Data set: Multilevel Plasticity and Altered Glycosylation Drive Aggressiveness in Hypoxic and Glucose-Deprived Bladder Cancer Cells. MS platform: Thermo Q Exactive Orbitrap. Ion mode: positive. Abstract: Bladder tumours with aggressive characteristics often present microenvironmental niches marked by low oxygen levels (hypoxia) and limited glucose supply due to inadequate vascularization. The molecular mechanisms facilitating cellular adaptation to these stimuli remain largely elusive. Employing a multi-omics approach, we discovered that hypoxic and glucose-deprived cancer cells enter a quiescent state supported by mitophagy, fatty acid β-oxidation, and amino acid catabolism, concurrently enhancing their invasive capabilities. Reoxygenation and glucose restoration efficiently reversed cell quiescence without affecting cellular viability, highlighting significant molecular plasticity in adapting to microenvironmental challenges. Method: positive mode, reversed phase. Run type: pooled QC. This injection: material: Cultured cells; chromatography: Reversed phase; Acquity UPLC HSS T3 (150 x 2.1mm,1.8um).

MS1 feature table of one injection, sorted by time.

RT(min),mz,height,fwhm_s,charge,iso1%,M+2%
10.35,505.458,5.6e4,24,-,-,-
10.38,565.474,9.3e4,39,-,-,-
10.38,311.258,8.2e4,14,-,-,-
10.38,168.124,8.0e4,339,-,-,-
10.38,537.522,6.2e4,99,-,-,-
10.38,549.523,5.8e4,84,-,-,-
10.38,549.452,5.6e4,14,-,-,-
10.40,333.300,9.1e4,8,-,-,-
10.40,457.459,7.4e4,142,-,-,-
10.40,172.152,5.9e4,100,-,-,-
10.40,537.452,5.5e4,33,-,-,-
10.42,581.494,6.0e4,27,-,-,-
10.42,525.522,5.0e4,12,-,-,-
10.42,572.448,4.7e4,18,-,-,-
10.44,491.444,7.0e4,126,-,-,-
10.44,464.453,5.4e4,34,-,-,-
10.47,135.981,1.7e5,12,-,-,-
10.49,427.412,6.1e4,18,-,-,-
10.49,148.112,5.4e4,33,-,-,-
10.51,388.393,1.2e5,112,-,-,-
10.51,553.483,6.0e4,22,-,-,-
10.54,259.190,1.4e5,8,-,-,-
10.54,460.393,9.3e4,333,-,-,-
10.54,437.397,6.2e4,51,-,-,-
10.54,188.143,5.6e4,22,-,-,-
10.56,403.305,2.5e5,5,-,-,-
10.56,425.287,1.9e5,5,-,-,-
10.56,620.366,1.1e5,5,-,-,-
10.56,474.409,9.1e4,369,-,-,-
10.56,532.509,4.4e4,9,-,-,-
10.60,424.393,1.6e5,230,-,-,-
10.60,477.428,7.4e4,146,-,-,-
10.60,240.180,6.9e4,126,-,-,-
10.60,525.452,5.8e4,19,-,-,-
10.60,109.084,5.8e4,111,-,-,-
10.60,486.409,5.6e4,15,-,-,-
10.63,354.336,2.1e5,8,-,-,-
10.63,136.004,1.4e5,20,-,-,-
10.63,336.326,1.4e5,5,-,-,-
10.63,172.115,1.0e5,16,-,-,-
10.65,284.294,2.0e5,7,-,-,-
10.65,398.378,7.7e4,73,-,-,-
10.67,439.413,7.7e4,246,-,-,-
10.69,1021.878,7.4e4,293,-,-,-
10.74,136.040,1.7e5,7,-,-,-
10.74,1005.845,7.9e4,139,-,-,-
10.74,147.984,7.2e4,45,-,-,-
10.74,505.458,6.8e4,43,-,-,-
10.74,983.861,6.7e4,137,-,-,-
10.76,173.132,2.8e5,5,-,-,-
10.76,211.169,2.7e5,5,-,-,-
10.76,136.017,2.7e5,12,-,-,-
10.76,193.159,2.7e5,5,-,-,-
10.76,191.143,2.6e5,5,-,-,-
10.76,198.185,2.4e5,7,-,-,-
10.76,175.148,2.3e5,5,-,-,-
10.76,463.396,2.3e5,139,1,29,-
10.76,450.409,2.2e5,226,-,-,-
10.76,523.396,2.1e5,180,-,-,-
10.76,567.458,1.9e5,308,-,-,-
10.76,426.409,1.9e5,269,1,36,-
10.76,549.411,1.7e5,324,-,-,-
10.76,416.425,1.6e5,281,-,-,-
10.76,414.409,1.6e5,278,1,39,-
10.76,462.409,1.5e5,208,1,44,45
10.76,422.378,1.4e5,313,-,-,-
10.76,394.346,1.3e5,174,-,-,-
10.76,538.416,1.3e5,217,-,-,-
10.76,418.346,1.3e5,310,-,-,-
10.76,581.473,1.3e5,301,-,-,-
10.76,139.988,1.2e5,53,-,-,-
10.76,156.991,1.2e5,44,-,-,-
10.76,512.400,1.1e5,173,-,-,-
10.76,1007.861,9.4e4,172,-,-,-
10.76,993.845,9.3e4,143,-,-,-
10.76,392.331,9.2e4,161,-,-,-
10.76,136.011,8.8e4,19,-,-,-
10.76,138.028,8.4e4,324,-,-,-
10.76,458.378,8.1e4,237,-,-,-
10.76,442.347,7.6e4,225,-,-,-
10.76,1009.878,7.2e4,297,-,-,-
10.76,580.477,7.0e4,12,-,-,-
10.76,583.488,6.5e4,107,-,-,-
10.76,543.422,5.8e4,11,-,-,-
10.76,180.064,5.8e4,15,-,-,-
10.78,470.447,2.2e5,161,-,-,-
10.78,438.409,2.1e5,263,-,-,-
10.78,420.362,1.6e5,245,-,-,-
10.78,408.362,1.4e5,321,-,-,-
10.78,406.346,1.4e5,276,-,-,-
10.78,434.378,1.3e5,287,-,-,-
10.78,163.148,1.3e5,18,-,-,-
10.78,476.401,1.2e5,124,-,-,-
10.78,410.378,1.2e5,244,-,-,-
10.78,577.442,1.2e5,309,-,-,-
10.78,412.393,1.1e5,129,-,-,-
10.78,136.034,9.3e4,13,-,-,-
10.78,428.331,7.3e4,138,-,-,-
10.78,1017.844,6.3e4,47,-,-,-
10.78,156.138,6.2e4,34,-,-,-
10.81,136.028,2.5e5,16,-,-,-
10.81,136.112,1.9e5,546,-,-,-
10.81,612.161,1.4e5,9,-,-,-
10.81,109.076,1.3e5,318,-,-,-
10.81,188.143,6.0e4,13,-,-,-
10.83,428.425,2.1e5,281,-,-,-
10.83,144.081,2.1e5,402,-,-,-
10.83,565.443,2.0e5,316,-,-,-
10.83,190.126,1.2e5,363,-,-,-
10.83,396.362,1.1e5,122,-,-,-
10.83,313.273,1.1e5,11,-,-,-
10.83,400.393,1.0e5,195,-,-,-
10.83,444.362,8.4e4,302,-,-,-
10.83,582.493,6.7e4,36,-,-,-
10.83,769.591,6.2e4,12,-,-,-
10.85,468.431,2.5e5,172,-,-,-
10.85,111.021,1.9e5,54,-,-,-
10.85,488.400,1.7e5,115,-,-,-
10.85,404.331,1.0e5,184,-,-,-
10.85,416.331,8.6e4,184,-,-,-
10.85,112.018,8.4e4,13,-,-,-
10.85,981.844,6.6e4,26,-,-,-
10.85,595.488,6.6e4,92,-,-,-
10.85,809.585,4.9e4,11,-,-,-
10.87,98.072,2.3e5,376,-,-,-
10.87,496.421,1.7e5,5,-,-,-
10.87,125.082,6.4e4,45,-,-,-
10.87,172.152,6.2e4,20,-,-,-
10.90,118.106,1.9e5,336,-,-,-
10.90,452.395,1.4e5,5,-,-,-
10.90,194.080,5.9e4,12,-,-,-
10.92,533.454,1.4e5,89,-,-,-
10.94,198.185,2.3e5,8,-,-,-
10.94,181.159,1.4e5,5,-,-,-
10.94,524.400,8.8e4,143,-,-,-
10.96,123.092,1.6e5,343,-,-,-
10.99,137.021,2.7e5,313,-,-,-
10.99,349.237,1.9e5,15,-,-,-
10.99,430.346,1.0e5,231,-,-,-
10.99,497.381,7.1e4,160,-,-,-
10.99,429.428,6.7e4,185,-,-,-
10.99,1008.865,5.8e4,15,-,-,-
11.01,136.038,2.1e5,16,-,-,-
11.01,136.005,1.9e5,28,-,-,-
11.01,172.115,1.5e5,9,-,-,-
11.01,183.013,8.1e4,301,-,-,-
11.01,476.453,7.4e4,168,-,-,-
11.01,834.214,7.3e4,161,-,-,-
11.01,116.053,6.9e4,64,-,-,-
11.01,105.070,6.2e4,28,-,-,-
11.01,121.966,6.1e4,40,-,-,-
11.01,908.235,5.6e4,23,-,-,-
11.03,509.437,1.7e5,226,-,-,-
11.03,525.452,8.4e4,15,-,-,-
11.03,488.453,7.9e4,116,-,-,-
11.03,590.531,7.1e4,20,-,-,-
11.03,126.091,6.8e4,22,-,-,-
11.05,514.465,2.4e5,321,-,-,-
11.05,512.450,2.0e5,206,-,-,-
11.05,521.437,1.7e5,282,-,-,-
11.05,547.452,1.4e5,314,-,-,-
11.05,495.420,1.0e5,158,-,-,-
11.05,593.473,9.9e4,301,-,-,-
11.05,537.452,8.0e4,22,-,-,-
11.05,571.452,6.3e4,24,-,-,-
11.05,511.506,5.1e4,12,-,-,-
11.08,548.449,2.2e5,328,-,-,-
11.08,136.005,1.7e5,23,-,-,-
11.08,456.432,8.6e4,221,-,-,-
11.08,568.478,7.7e4,35,-,-,-
11.08,184.005,7.6e4,303,-,-,-
11.08,427.393,7.0e4,32,-,-,-
11.08,579.478,6.6e4,22,-,-,-
11.08,1031.861,6.5e4,157,-,-,-
11.08,306.242,5.9e4,23,-,-,-
11.10,535.452,1.6e5,317,-,-,-
11.10,159.100,1.4e5,829,-,-,-
11.10,561.469,9.9e4,303,-,-,-
11.12,510.437,1.2e5,127,-,-,-
11.12,575.426,7.5e4,298,-,-,-
11.12,161.107,6.2e4,13,-,-,-
11.12,1020.865,5.3e4,15,-,-,-
11.14,519.420,9.4e4,164,-,-,-
11.14,338.341,7.6e4,63,-,-,-
11.14,136.033,7.3e4,11,-,-,-
11.14,788.605,6.1e4,13,-,-,-
11.14,135.117,5.9e4,8,-,-,-
11.14,720.551,5.6e4,8,-,-,-
11.16,453.411,2.3e5,157,-,-,-
11.16,448.393,1.4e5,353,-,-,-
11.16,560.449,1.3e5,327,-,-,-
11.16,183.102,9.5e4,49,-,-,-
11.16,557.437,7.7e4,267,-,-,-
11.16,551.483,7.4e4,275,-,-,-
11.16,439.395,7.2e4,123,-,-,-
11.16,464.401,5.9e4,16,-,-,-
11.16,545.492,5.6e4,20,-,-,-
11.19,524.450,2.7e5,290,-,-,-
11.19,523.452,2.0e5,320,-,-,-
11.19,487.450,1.8e5,170,-,-,-
